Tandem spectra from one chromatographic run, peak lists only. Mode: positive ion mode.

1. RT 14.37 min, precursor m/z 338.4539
Peak m/z | 109.1207 | 111.1330 | 121.0875 | 122.9549 | 136.9774 | 142.1557 | 149.0851 | 163.0711 | 177.1503 | 178.0625 | 191.1455 | 198.1913 | 205.1975 | 206.1242 | 209.1243 | 212.1601 | 219.1122 | 223.2755 | 226.2504 | 237.2368 | 239.0218 | 240.2471 | 248.1847 | 251.1539 | 254.2068 | 265.2049 | 268.2283 | 281.3362 | 282.3208 | 292.8531 | 303.2758 | 304.2136 | 319.1092 | 321.3185 | 322.2559 | 322.8218
Height | 5 | 4 | 6 | 4 | 4 | 3 | 10 | 8 | 4 | 3 | 10 | 5 | 10 | 3 | 3 | 5 | 3 | 3 | 6 | 6 | 5 | 5 | 3 | 5 | 7 | 3 | 3 | 3 | 8 | 4 | 100 | 15 | 3 | 70 | 14 | 3

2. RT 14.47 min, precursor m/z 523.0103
Peak m/z | 268.2510 | 270.2910 | 272.3230 | 283.1247 | 296.3312 | 297.8370 | 298.3443 | 315.0975 | 336.1462 | 355.0996 | 365.1325 | 373.3527 | 377.3470 | 380.2993 | 395.1502 | 420.1288 | 423.2875 | 433.3394 | 463.2802 | 464.3556 | 465.3054 | 466.3716 | 467.2629 | 476.2157 | 477.2769 | 478.3255 | 479.4313 | 480.2174 | 491.2819 | 502.3443 | 503.4931 | 504.3578 | 504.8330 | 505.2863 | 506.3275 | 507.2582
Height | 5 | 83 | 5 | 11 | 19 | 4 | 100 | 6 | 4 | 4 | 5 | 4 | 5 | 4 | 4 | 4 | 6 | 5 | 9 | 4 | 7 | 5 | 6 | 4 | 9 | 6 | 6 | 8 | 5 | 6 | 6 | 6 | 4 | 6 | 5 | 10

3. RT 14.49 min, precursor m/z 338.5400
Peak m/z | 109.1266 | 111.0866 | 121.1246 | 125.0964 | 127.0453 | 149.0230 | 153.1479 | 163.1588 | 177.1716 | 181.1393 | 191.2225 | 199.0161 | 204.0532 | 205.2516 | 209.2258 | 223.1577 | 224.9937 | 226.1243 | 233.0819 | 240.2388 | 247.1365 | 254.2172 | 276.9593 | 282.2328 | 293.0222 | 296.3303 | 303.2844 | 314.9940 | 319.2463 | 321.2858 | 322.2832
Height | 9 | 7 | 10 | 4 | 5 | 8 | 4 | 10 | 9 | 5 | 9 | 5 | 5 | 7 | 5 | 9 | 13 | 10 | 4 | 12 | 8 | 5 | 6 | 9 | 6 | 14 | 96 | 4 | 7 | 100 | 17

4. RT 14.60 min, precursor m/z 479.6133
Peak m/z | 197.1300 | 198.1163 | 239.0609 | 242.1991 | 279.2097 | 283.1397 | 321.1042 | 323.2406 | 337.2256 | 342.1748 | 350.7094 | 355.1836 | 363.1183 | 366.1571 | 381.0226 | 381.3994 | 387.1155 | 421.2328 | 433.0443 | 433.3962 | 435.0719 | 435.4021 | 436.2306 | 447.3969 | 457.7296 | 458.3370 | 458.8329 | 459.7786 | 460.5081 | 460.9467 | 461.1656 | 461.3752 | 462.2141 | 462.5158 | 463.2091 | 472.5139
Height | 100 | 14 | 24 | 9 | 10 | 11 | 9 | 11 | 11 | 11 | 9 | 8 | 9 | 12 | 9 | 9 | 11 | 13 | 16 | 12 | 14 | 19 | 13 | 10 | 12 | 27 | 25 | 13 | 14 | 10 | 22 | 13 | 31 | 10 | 10 | 9

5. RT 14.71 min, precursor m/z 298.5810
Peak m/z | 100.1155 | 109.1152 | 113.0527 | 169.0844 | 186.9902 | 197.0220 | 200.0841 | 203.1432 | 217.2402 | 220.9893 | 236.1198 | 245.2084 | 250.7991 | 251.3026 | 252.7699 | 252.9961 | 254.0528 | 267.2985 | 270.3233 | 279.1466 | 280.0277 | 281.0298 | 284.3029
Height | 21 | 42 | 25 | 14 | 32 | 27 | 37 | 31 | 28 | 14 | 17 | 8 | 5 | 11 | 17 | 24 | 14 | 5 | 100 | 7 | 26 | 28 | 28

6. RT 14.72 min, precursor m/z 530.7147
Peak m/z | 217.0479 | 274.9370 | 313.2243 | 349.1254 | 350.1016 | 376.1529 | 378.1769 | 379.1356 | 394.1993 | 395.1916 | 414.0534 | 471.3246 | 474.2966 | 482.4490 | 484.9080 | 485.2568 | 487.2774 | 488.1609 | 498.3656 | 511.2982 | 512.3142 | 513.2837 | 515.3536
Height | 4 | 2 | 2 | 6 | 3 | 2 | 12 | 2 | 100 | 26 | 2 | 3 | 2 | 2 | 2 | 6 | 4 | 2 | 2 | 4 | 5 | 2 | 5

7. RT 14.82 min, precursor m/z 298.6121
Peak m/z | 133.1156 | 148.9900 | 159.0218 | 186.0516 | 186.9386 | 194.7995 | 215.0843 | 229.2407 | 231.0220 | 241.0840 | 250.0530 | 251.2096 | 253.1696 | 256.2714 | 260.8656 | 268.1799 | 275.1156 | 279.1152 | 279.8976 | 280.1262 | 281.0156 | 289.1469
Height | 6 | 31 | 43 | 13 | 42 | 5 | 30 | 19 | 12 | 17 | 29 | 32 | 79 | 30 | 31 | 48 | 100 | 41 | 28 | 18 | 6 | 24

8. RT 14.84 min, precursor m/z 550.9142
Peak m/z | 199.1041 | 229.1259 | 234.1467 | 236.9905 | 240.1469 | 283.0899 | 298.3647 | 298.9806 | 299.3400 | 313.1720 | 336.1166 | 341.2212 | 347.2718 | 350.1642 | 382.4594 | 391.3180 | 393.0530 | 407.1899 | 419.2917 | 425.1178 | 426.1337 | 449.4751 | 463.4709 | 464.4454 | 465.1889 | 465.3547 | 466.2469 | 476.3668 | 479.2391 | 490.4015 | 491.1980 | 505.1098 | 532.2751 | 533.3298 | 534.3530 | 535.3788
Height | 3 | 3 | 3 | 3 | 3 | 4 | 100 | 3 | 20 | 3 | 3 | 4 | 3 | 3 | 3 | 3 | 7 | 7 | 5 | 5 | 4 | 3 | 3 | 4 | 8 | 3 | 3 | 3 | 3 | 4 | 3 | 3 | 3 | 7 | 7 | 43

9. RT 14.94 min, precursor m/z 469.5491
Peak m/z | 207.1042 | 217.0420 | 231.1892 | 257.1278 | 259.0717 | 265.2657 | 267.0637 | 283.1544 | 300.2680 | 311.0071 | 326.2094 | 327.1753 | 328.1691 | 329.3258 | 335.1531 | 337.0747 | 337.2671 | 339.1650 | 351.1157 | 369.1828 | 378.1985 | 385.2307 | 397.1970 | 406.2350 | 407.2880 | 409.4722 | 413.3161 | 423.3112 | 427.2626 | 433.7510 | 434.2779 | 449.3365 | 450.3249 | 451.3141 | 452.2441 | 453.1663
Height | 12 | 17 | 11 | 14 | 17 | 11 | 17 | 45 | 17 | 18 | 11 | 28 | 14 | 17 | 15 | 14 | 13 | 46 | 12 | 12 | 17 | 20 | 15 | 20 | 18 | 23 | 24 | 17 | 14 | 23 | 24 | 14 | 13 | 100 | 19 | 12

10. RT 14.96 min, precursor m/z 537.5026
Peak m/z | 197.0907 | 213.0790 | 253.1975 | 255.1095 | 256.1170 | 271.2545 | 284.1906 | 285.0880 | 297.2394 | 378.2421 | 395.1807 | 425.1934 | 441.1070 | 475.1890 | 477.3599 | 489.0143 | 491.3060 | 493.3456 | 495.2355 | 497.2299 | 517.4082 | 519.4551 | 535.3472
Height | 16 | 11 | 3 | 100 | 16 | 2 | 2 | 3 | 3 | 2 | 2 | 3 | 3 | 3 | 5 | 3 | 5 | 4 | 2 | 32 | 3 | 2 | 3

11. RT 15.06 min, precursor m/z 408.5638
Peak m/z | 133.1664 | 134.1155 | 146.0366 | 148.0619 | 149.0598 | 162.1057 | 175.0581 | 178.0033 | 179.0681 | 195.1274 | 206.9280 | 210.1363 | 220.0261 | 238.7762 | 239.2661 | 250.1454 | 257.9962 | 267.1699 | 280.0995 | 283.1722 | 313.1115 | 319.0712 | 351.1827 | 360.1152 | 361.2332 | 363.3086 | 364.1453 | 365.2176 | 376.1823 | 377.2026 | 378.1484 | 379.2026 | 381.2118 | 389.2183 | 391.2195 | 391.4553
Height | 3 | 6 | 8 | 10 | 3 | 4 | 4 | 70 | 4 | 11 | 4 | 4 | 4 | 4 | 4 | 5 | 4 | 4 | 4 | 8 | 3 | 5 | 3 | 3 | 4 | 29 | 3 | 4 | 100 | 24 | 10 | 3 | 5 | 3 | 9 | 4

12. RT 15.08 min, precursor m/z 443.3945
Peak m/z | 152.9882 | 197.0518 | 229.1320 | 231.1309 | 244.1703 | 246.9705 | 247.1471 | 261.1190 | 262.1708 | 271.1462 | 275.0334 | 309.3100 | 310.2718 | 312.2410 | 315.0830 | 316.1298 | 326.3343 | 339.2742 | 343.0793 | 367.3660 | 385.2162 | 386.2140 | 395.1322 | 396.3317 | 396.9572 | 397.3114 | 399.2283 | 407.4009 | 411.2595 | 423.2886 | 424.3518 | 425.1986 | 426.2750 | 427.1815 | 428.1168 | 441.2748
Height | 19 | 40 | 24 | 42 | 21 | 36 | 21 | 85 | 46 | 64 | 25 | 27 | 18 | 24 | 49 | 21 | 19 | 29 | 41 | 24 | 86 | 25 | 34 | 24 | 23 | 66 | 100 | 18 | 31 | 51 | 38 | 68 | 65 | 35 | 39 | 34

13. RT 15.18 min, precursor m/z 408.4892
Peak m/z | 145.1332 | 146.0206 | 148.1153 | 176.0399 | 178.0150 | 179.0217 | 195.0076 | 203.1781 | 220.0901 | 253.1192 | 256.1157 | 265.0110 | 280.1409 | 283.2185 | 285.0217 | 297.0844 | 309.3823 | 320.2067 | 324.1732 | 336.1045 | 346.2112 | 349.1719 | 361.2051 | 362.1814 | 362.4360 | 363.2461 | 363.7834 | 364.2780 | 376.2169 | 377.2518 | 378.1584 | 379.3161 | 381.2206 | 389.2112 | 390.3249 | 391.2311
Height | 4 | 17 | 4 | 4 | 58 | 4 | 8 | 3 | 7 | 3 | 6 | 6 | 4 | 11 | 3 | 4 | 5 | 7 | 6 | 3 | 5 | 7 | 10 | 8 | 5 | 37 | 5 | 8 | 100 | 30 | 10 | 5 | 16 | 5 | 10 | 24

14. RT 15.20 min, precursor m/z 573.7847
Peak m/z | 217.0336 | 218.0125 | 323.2672 | 379.3077 | 380.2854
Height | 100 | 10 | 4 | 54 | 13

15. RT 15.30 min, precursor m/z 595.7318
Peak m/z | 181.1480 | 195.0914 | 199.2197 | 213.0355 | 255.1473 | 256.2015 | 271.1364 | 272.1395 | 311.1662 | 313.1830 | 314.2106 | 315.1345 | 375.2351 | 394.2085 | 483.3547 | 509.1760 | 537.4098 | 577.1750 | 577.3847
Height | 2 | 7 | 2 | 2 | 29 | 5 | 20 | 4 | 3 | 100 | 22 | 2 | 2 | 4 | 2 | 6 | 3 | 4 | 3

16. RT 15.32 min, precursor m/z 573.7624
Peak m/z | 217.0567 | 218.0203 | 219.1457 | 235.1539 | 236.1050 | 247.1589 | 323.2373 | 323.9894 | 324.3166 | 336.1228 | 357.1156 | 372.0644 | 376.3246 | 377.2373 | 379.2992 | 380.2606 | 383.3188 | 393.1551 | 420.6787 | 439.3723 | 446.2074 | 452.3657 | 455.3818 | 473.2062 | 512.2859 | 527.2704 | 529.2798 | 530.3163 | 533.1807 | 535.3486 | 536.3008 | 541.4146 | 546.6730 | 554.5094 | 555.2251 | 556.5176
Height | 100 | 12 | 8 | 11 | 10 | 11 | 47 | 7 | 15 | 10 | 9 | 10 | 21 | 8 | 62 | 16 | 7 | 33 | 7 | 12 | 6 | 6 | 13 | 7 | 6 | 14 | 11 | 9 | 6 | 17 | 7 | 6 | 6 | 19 | 22 | 14

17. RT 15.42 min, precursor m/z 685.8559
Peak m/z | 243.0533 | 300.0879 | 302.9903 | 360.3029 | 393.2094 | 405.0243 | 419.2094 | 423.2716 | 436.2719 | 444.7282 | 466.3693 | 491.3387 | 497.3687 | 501.2100 | 511.4600 | 513.3091 | 515.2010 | 515.4518 | 531.3667 | 538.1241 | 551.6465 | 599.4594 | 604.6318 | 612.3352 | 615.4061 | 619.2002 | 640.2650 | 641.3832 | 642.1780 | 648.3668 | 665.5534 | 680.4404 | 682.7409 | 683.2162 | 683.5325 | 684.3066
Height | 15 | 17 | 24 | 15 | 16 | 58 | 20 | 24 | 12 | 16 | 19 | 23 | 29 | 12 | 12 | 25 | 50 | 19 | 10 | 14 | 19 | 26 | 17 | 9 | 23 | 14 | 72 | 100 | 23 | 25 | 12 | 9 | 21 | 23 | 8 | 21

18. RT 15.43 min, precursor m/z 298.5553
Peak m/z | 111.1462 | 145.8418 | 147.1451 | 167.0220 | 170.1099 | 186.2394 | 186.9590 | 213.2715 | 234.9929 | 251.0245 | 253.0353 | 253.1778 | 256.1797 | 262.1452 | 265.0850 | 278.9987 | 279.1460 | 283.2096 | 294.8670
Height | 43 | 25 | 12 | 22 | 7 | 29 | 58 | 51 | 20 | 100 | 67 | 27 | 45 | 19 | 23 | 60 | 18 | 50 | 13

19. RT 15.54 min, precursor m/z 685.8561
Peak m/z | 315.1420 | 354.1779 | 387.2724 | 413.2402 | 420.1465 | 429.0089 | 430.1780 | 433.1120 | 465.1471 | 475.2726 | 495.1779 | 515.4907 | 525.4280 | 573.1842 | 612.1798 | 615.5722 | 616.4373 | 616.8088 | 617.7147 | 619.3030 | 627.3029 | 628.4128 | 640.3364 | 640.8144 | 641.3702 | 642.2654 | 650.3033 | 667.2097 | 667.6183 | 668.0939 | 668.2991 | 669.2404 | 670.2095 | 678.0859 | 682.4280 | 683.4683
Height | 10 | 10 | 10 | 12 | 5 | 16 | 9 | 6 | 9 | 10 | 8 | 6 | 9 | 18 | 11 | 7 | 22 | 8 | 6 | 6 | 6 | 12 | 100 | 11 | 29 | 5 | 15 | 5 | 8 | 9 | 12 | 8 | 13 | 22 | 5 | 40

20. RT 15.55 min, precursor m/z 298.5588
Peak m/z | 133.1469 | 138.8960 | 142.1106 | 149.0820 | 163.1177 | 173.1762 | 186.9808 | 191.2391 | 195.0530 | 198.9907 | 200.1454 | 203.0218 | 219.1461 | 232.9034 | 233.0563 | 243.0536 | 250.7404 | 251.0907 | 253.8342 | 268.0919 | 268.2535 | 278.3253 | 279.2715 | 279.8689 | 280.0971 | 281.0504 | 283.1469
Height | 15 | 12 | 36 | 8 | 85 | 12 | 43 | 39 | 32 | 40 | 100 | 38 | 26 | 20 | 12 | 27 | 19 | 67 | 15 | 33 | 23 | 28 | 14 | 23 | 26 | 49 | 21

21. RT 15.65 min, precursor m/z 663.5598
Peak m/z | 218.1110 | 272.1783 | 336.1409 | 337.2157 | 354.2025 | 373.7410 | 449.2449 | 481.1378 | 495.2715 | 496.1767 | 496.3235 | 497.2918 | 543.3312 | 544.4052 | 545.2805 | 546.2890 | 549.2549 | 549.4915 | 550.1997 | 550.4324 | 551.3162 | 552.3365 | 553.2892 | 560.3442 | 561.2944 | 562.2944 | 588.3971 | 603.2728 | 604.3163 | 607.3191 | 608.2773 | 646.4811 | 661.4830
Height | 4 | 2 | 18 | 8 | 3 | 2 | 10 | 3 | 33 | 13 | 3 | 9 | 9 | 4 | 4 | 4 | 33 | 2 | 10 | 3 | 83 | 37 | 3 | 2 | 3 | 6 | 2 | 4 | 5 | 100 | 33 | 2 | 5

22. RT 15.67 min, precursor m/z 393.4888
Peak m/z | 149.0563 | 151.1659 | 183.1333 | 199.0952 | 211.1798 | 213.1271 | 219.9282 | 225.1963 | 227.2001 | 235.0872 | 241.1767 | 249.1437 | 251.1078 | 253.1642 | 254.1162 | 263.1608 | 267.1572 | 268.1746 | 269.1581 | 279.2911 | 281.1236 | 283.2244 | 291.1930 | 292.0903 | 305.1936 | 308.1664 | 308.8395 | 309.2511 | 323.1722 | 333.1793 | 335.2907 | 347.1545 | 348.2830 | 374.3174 | 375.2591 | 376.3283
Height | 5 | 7 | 5 | 13 | 9 | 6 | 4 | 4 | 6 | 4 | 4 | 5 | 21 | 5 | 4 | 4 | 31 | 100 | 58 | 5 | 6 | 8 | 20 | 4 | 10 | 5 | 4 | 24 | 6 | 9 | 13 | 6 | 9 | 4 | 35 | 14

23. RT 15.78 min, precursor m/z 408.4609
Peak m/z | 146.0415 | 147.9903 | 177.9773 | 190.0844 | 195.0797 | 197.2502 | 199.9007 | 212.0626 | 256.2406 | 270.7482 | 280.0813 | 281.1476 | 282.2409 | 283.0706 | 293.1204 | 311.1097 | 319.1270 | 320.1739 | 321.2621 | 339.0532 | 347.1345 | 348.1469 | 349.2134 | 350.2122 | 361.1635 | 363.2648 | 363.8663 | 364.3506 | 370.7721 | 375.3256 | 376.1694 | 377.1407 | 377.3582 | 378.1024 | 390.2376 | 391.3226
Height | 5 | 7 | 46 | 4 | 16 | 4 | 6 | 5 | 4 | 5 | 10 | 7 | 4 | 8 | 5 | 4 | 7 | 7 | 5 | 7 | 5 | 10 | 13 | 5 | 11 | 39 | 4 | 8 | 6 | 12 | 100 | 31 | 6 | 9 | 12 | 18

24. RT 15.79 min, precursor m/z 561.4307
Peak m/z | 185.1213 | 186.1114 | 195.1013 | 217.0412 | 263.2151 | 273.2405 | 303.1848 | 310.2813 | 323.2195 | 325.2825 | 347.3344 | 365.3285 | 375.2142 | 377.1938 | 383.2281 | 391.2684 | 393.1673 | 394.3247 | 432.2625 | 444.3579 | 447.3155 | 461.0377 | 475.3233 | 493.1896 | 503.3637 | 503.5739 | 513.3373 | 515.2948 | 517.2059 | 517.4176 | 520.0616 | 541.3703 | 542.3171 | 543.2590 | 544.3260 | 559.2876
Height | 100 | 10 | 5 | 32 | 5 | 4 | 7 | 8 | 7 | 7 | 5 | 19 | 5 | 5 | 9 | 5 | 16 | 5 | 5 | 6 | 4 | 4 | 6 | 5 | 7 | 6 | 6 | 7 | 11 | 7 | 4 | 8 | 7 | 13 | 11 | 21

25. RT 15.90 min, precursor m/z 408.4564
Peak m/z | 119.0908 | 145.8717 | 148.0065 | 177.9845 | 179.0202 | 190.1029 | 195.0543 | 195.1995 | 200.0639 | 204.0352 | 205.1415 | 209.1808 | 224.0842 | 238.7939 | 265.1680 | 281.1819 | 283.0693 | 287.1872 | 319.1508 | 324.0241 | 339.1394 | 346.2098 | 348.1158 | 349.1153 | 351.2120 | 361.2014 | 363.3192 | 364.0702 | 375.3877 | 376.2047 | 377.1866 | 378.1366 | 381.2139 | 386.2096 | 389.0562 | 391.2394
Height | 6 | 8 | 17 | 73 | 6 | 5 | 12 | 5 | 6 | 7 | 8 | 9 | 7 | 7 | 7 | 12 | 5 | 7 | 5 | 5 | 5 | 7 | 5 | 5 | 6 | 16 | 42 | 5 | 5 | 100 | 40 | 8 | 17 | 12 | 10 | 17

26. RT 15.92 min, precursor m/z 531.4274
Peak m/z | 195.0793 | 209.1381 | 235.1164 | 249.0498 | 251.0800 | 273.1287 | 277.1747 | 291.1330 | 304.3110 | 331.1120 | 333.1457 | 337.1649 | 345.2311 | 349.1768 | 350.1856 | 359.2329 | 360.1550 | 411.3482 | 429.2264 | 431.3893 | 469.4563 | 471.4615 | 484.2722 | 485.1915 | 487.3477 | 489.1983 | 493.3176 | 494.4148 | 496.2662 | 511.3260 | 512.3065 | 512.9611 | 513.3719 | 514.3160 | 515.2898 | 529.3746
Height | 16 | 11 | 10 | 9 | 12 | 22 | 13 | 16 | 10 | 9 | 15 | 12 | 40 | 100 | 12 | 31 | 25 | 13 | 8 | 8 | 9 | 22 | 12 | 22 | 31 | 9 | 20 | 12 | 14 | 14 | 12 | 12 | 22 | 13 | 23 | 59

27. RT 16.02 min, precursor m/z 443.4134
Peak m/z | 145.1557 | 163.1732 | 185.0689 | 231.1712 | 255.1470 | 261.1008 | 270.2836 | 271.1030 | 301.1567 | 306.8909 | 311.3629 | 313.3162 | 317.0887 | 330.1624 | 345.1473 | 360.1792 | 369.2412 | 371.1268 | 374.8408 | 380.6772 | 385.2776 | 389.3280 | 396.9788 | 397.2234 | 398.3718 | 399.2571 | 402.9422 | 423.2498 | 424.0578 | 424.3178 | 425.0799 | 425.3474 | 426.3359 | 427.3676 | 431.1196 | 441.4004
Height | 20 | 18 | 33 | 17 | 20 | 100 | 16 | 52 | 23 | 16 | 28 | 22 | 26 | 26 | 18 | 21 | 34 | 19 | 17 | 17 | 66 | 17 | 19 | 47 | 21 | 90 | 16 | 19 | 17 | 16 | 50 | 28 | 19 | 28 | 18 | 26

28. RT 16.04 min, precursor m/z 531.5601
Peak m/z | 203.1067 | 209.0843 | 243.1032 | 249.1646 | 277.0880 | 291.0777 | 346.0789 | 349.1134 | 350.2014 | 359.1960 | 367.3205 | 371.1874 | 403.2350 | 411.2274 | 435.3273 | 440.4560 | 469.1841 | 471.2743 | 473.3103 | 483.2886 | 485.1491 | 486.3001 | 487.4737 | 489.2859 | 493.3700 | 494.3403 | 495.4208 | 512.3487 | 513.3237 | 514.0079 | 514.3724 | 515.0786 | 515.2872 | 516.1166 | 516.4393 | 529.3882
Height | 8 | 8 | 11 | 9 | 8 | 7 | 9 | 83 | 12 | 18 | 11 | 11 | 16 | 11 | 15 | 10 | 8 | 12 | 23 | 7 | 21 | 10 | 32 | 25 | 100 | 44 | 7 | 10 | 10 | 8 | 12 | 15 | 14 | 8 | 7 | 21

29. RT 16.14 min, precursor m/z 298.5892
Peak m/z | 153.0530 | 156.0533 | 185.1770 | 199.8645 | 234.9907 | 239.2095 | 240.1783 | 250.7827 | 253.1473 | 255.2676 | 256.2094 | 268.3326 | 269.3229 | 270.2314 | 279.0653 | 280.1826
Height | 26 | 42 | 11 | 11 | 34 | 37 | 31 | 29 | 64 | 4 | 40 | 9 | 2 | 100 | 34 | 84

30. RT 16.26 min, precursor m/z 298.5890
Peak m/z | 110.0516 | 163.1789 | 186.2405 | 228.0179 | 237.2014 | 251.1460 | 252.7994 | 253.2050 | 254.0178 | 261.9590 | 270.2208 | 280.0223
Height | 20 | 49 | 21 | 4 | 38 | 22 | 100 | 52 | 84 | 9 | 8 | 33

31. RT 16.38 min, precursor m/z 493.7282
Peak m/z | 269.0897 | 270.1700 | 381.2660 | 382.2403 | 383.3474
Height | 11 | 4 | 100 | 18 | 3

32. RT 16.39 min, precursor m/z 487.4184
Peak m/z | 189.2404 | 244.1701 | 257.2550 | 261.1668 | 264.2223 | 289.0270 | 298.2196 | 301.0539 | 305.0933 | 314.3347 | 315.1859 | 317.0529 | 345.0227 | 359.2795 | 409.3497 | 423.1331 | 426.3565 | 427.3804 | 429.3547 | 430.0987 | 430.4200 | 439.2689 | 440.3362 | 440.9674 | 441.1927 | 441.4133 | 442.1740 | 443.1265 | 445.2091 | 446.3507 | 469.2124 | 470.2049 | 471.1096 | 471.3408 | 485.3257 | 485.4583
Height | 10 | 13 | 13 | 17 | 12 | 13 | 10 | 10 | 100 | 11 | 57 | 12 | 12 | 15 | 11 | 17 | 13 | 25 | 48 | 11 | 15 | 15 | 15 | 13 | 52 | 19 | 22 | 24 | 78 | 44 | 26 | 14 | 16 | 14 | 47 | 10

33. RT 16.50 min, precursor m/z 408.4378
Peak m/z | 133.1121 | 146.0248 | 148.0220 | 149.0336 | 152.1636 | 162.0602 | 178.0162 | 188.1057 | 195.0367 | 206.0175 | 212.0932 | 229.1288 | 233.1972 | 234.1068 | 238.8326 | 258.1694 | 267.1616 | 279.1884 | 280.0878 | 281.0596 | 307.2094 | 320.1358 | 333.2188 | 338.2604 | 339.0250 | 349.1798 | 353.1357 | 363.2712 | 364.2167 | 376.1865 | 377.2044 | 378.2664 | 381.1809 | 390.3769 | 391.2914 | 406.3654
Height | 5 | 8 | 7 | 3 | 4 | 3 | 55 | 3 | 7 | 5 | 7 | 4 | 5 | 3 | 5 | 4 | 5 | 7 | 3 | 4 | 3 | 6 | 4 | 3 | 4 | 3 | 5 | 27 | 7 | 100 | 34 | 3 | 4 | 6 | 15 | 3

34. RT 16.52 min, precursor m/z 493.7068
Peak m/z | 195.0973 | 197.1078 | 199.1310 | 239.0678 | 246.0531 | 251.1535 | 265.2903 | 267.2003 | 269.0824 | 270.2491 | 319.1158 | 327.1111 | 351.1348 | 375.0942 | 381.2450 | 382.2740 | 383.3434 | 389.3661 | 413.2791 | 437.0856 | 443.3656 | 447.3139 | 448.1391 | 449.1936 | 450.4433 | 459.2322 | 465.3895 | 471.3131 | 471.7872 | 472.3243 | 472.7057 | 473.6916 | 474.2027 | 475.2377 | 476.3093 | 477.5753
Height | 3 | 3 | 4 | 6 | 2 | 3 | 6 | 2 | 15 | 4 | 2 | 2 | 3 | 2 | 100 | 21 | 4 | 2 | 4 | 2 | 3 | 6 | 3 | 9 | 3 | 2 | 3 | 3 | 3 | 2 | 2 | 2 | 2 | 6 | 6 | 2

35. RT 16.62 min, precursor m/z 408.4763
Peak m/z | 146.0302 | 147.9903 | 162.0865 | 178.0087 | 195.1156 | 213.0245 | 219.9969 | 239.1067 | 240.8195 | 251.1197 | 258.0981 | 265.0759 | 266.1173 | 267.0365 | 280.1844 | 281.2292 | 291.1744 | 295.0944 | 296.0114 | 332.1737 | 347.1503 | 351.2433 | 352.2015 | 361.2399 | 362.2177 | 363.2982 | 364.2343 | 376.1894 | 377.1476 | 378.1784 | 381.1822 | 385.1550 | 390.1480 | 390.8816 | 391.2641 | 397.7406
Height | 12 | 9 | 4 | 84 | 12 | 6 | 7 | 11 | 8 | 6 | 19 | 4 | 6 | 6 | 5 | 10 | 4 | 6 | 5 | 5 | 4 | 14 | 11 | 5 | 12 | 45 | 18 | 100 | 39 | 8 | 12 | 8 | 7 | 11 | 14 | 5

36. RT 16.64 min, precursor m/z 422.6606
Peak m/z | 120.1142 | 134.1214 | 135.1371 | 148.1149 | 162.2031 | 195.0617 | 239.0955 | 296.1653 | 297.1842 | 308.3069 | 321.1529 | 322.2093 | 323.1800 | 336.2593 | 337.2659 | 338.2527 | 350.3785 | 351.3070 | 352.2585 | 361.9031 | 377.1719 | 378.2569 | 405.2189
Height | 4 | 29 | 3 | 15 | 3 | 6 | 2 | 7 | 4 | 3 | 3 | 9 | 2 | 100 | 39 | 6 | 8 | 5 | 3 | 2 | 8 | 4 | 2

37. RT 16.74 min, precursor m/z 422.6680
Peak m/z | 134.1122 | 135.1167 | 148.0947 | 176.1659 | 195.1889 | 296.1973 | 321.1451 | 322.2177 | 336.2554 | 337.2496 | 338.2590 | 350.3263 | 351.2930 | 352.2937 | 364.2520 | 365.2877 | 407.3054
Height | 21 | 4 | 8 | 2 | 2 | 4 | 2 | 5 | 100 | 33 | 4 | 8 | 8 | 2 | 3 | 2 | 2

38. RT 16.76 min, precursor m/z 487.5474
Peak m/z | 191.9595 | 229.2888 | 241.0846 | 244.0935 | 275.1101 | 278.0805 | 287.0920 | 305.0907 | 306.1888 | 309.1826 | 315.1018 | 316.0866 | 318.1854 | 327.2707 | 342.3671 | 345.2639 | 373.0574 | 376.6514 | 382.1323 | 387.1780 | 397.2890 | 422.3970 | 426.3432 | 428.1680 | 429.3147 | 430.2489 | 431.4102 | 441.2425 | 441.8982 | 443.2780 | 445.2752 | 446.1753 | 469.3196 | 470.3272 | 471.1964 | 485.3873
Height | 8 | 6 | 9 | 7 | 8 | 6 | 7 | 77 | 11 | 8 | 14 | 10 | 11 | 8 | 6 | 8 | 8 | 7 | 9 | 9 | 8 | 8 | 8 | 8 | 34 | 9 | 7 | 29 | 7 | 19 | 100 | 16 | 13 | 15 | 27 | 15

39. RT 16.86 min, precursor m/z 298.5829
Peak m/z | 100.1153 | 111.1518 | 124.1406 | 186.9907 | 190.0520 | 220.0790 | 223.0219 | 254.1816 | 256.2093 | 268.1269 | 271.2670 | 273.0650 | 279.0558 | 279.2188 | 281.0843
Height | 19 | 15 | 50 | 15 | 11 | 7 | 40 | 21 | 100 | 35 | 5 | 21 | 25 | 4 | 49

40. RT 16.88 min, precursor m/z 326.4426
Peak m/z | 111.1441 | 137.0262 | 184.0312 | 184.2141 | 186.1818 | 265.1659 | 266.1471 | 285.0239 | 296.2934 | 307.0814 | 308.2696
Height | 3 | 2 | 2 | 3 | 100 | 5 | 2 | 2 | 8 | 2 | 3

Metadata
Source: Fungi
Acquired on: amaZon X
Study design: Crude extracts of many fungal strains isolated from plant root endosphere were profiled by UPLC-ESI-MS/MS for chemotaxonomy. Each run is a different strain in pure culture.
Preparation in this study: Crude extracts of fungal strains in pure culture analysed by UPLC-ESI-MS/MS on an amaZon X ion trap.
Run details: material: crude extract of pure fungal culture; setting: root endosphere isolate; method: UPLC-ESI-MS/MS, amaZon X
Project: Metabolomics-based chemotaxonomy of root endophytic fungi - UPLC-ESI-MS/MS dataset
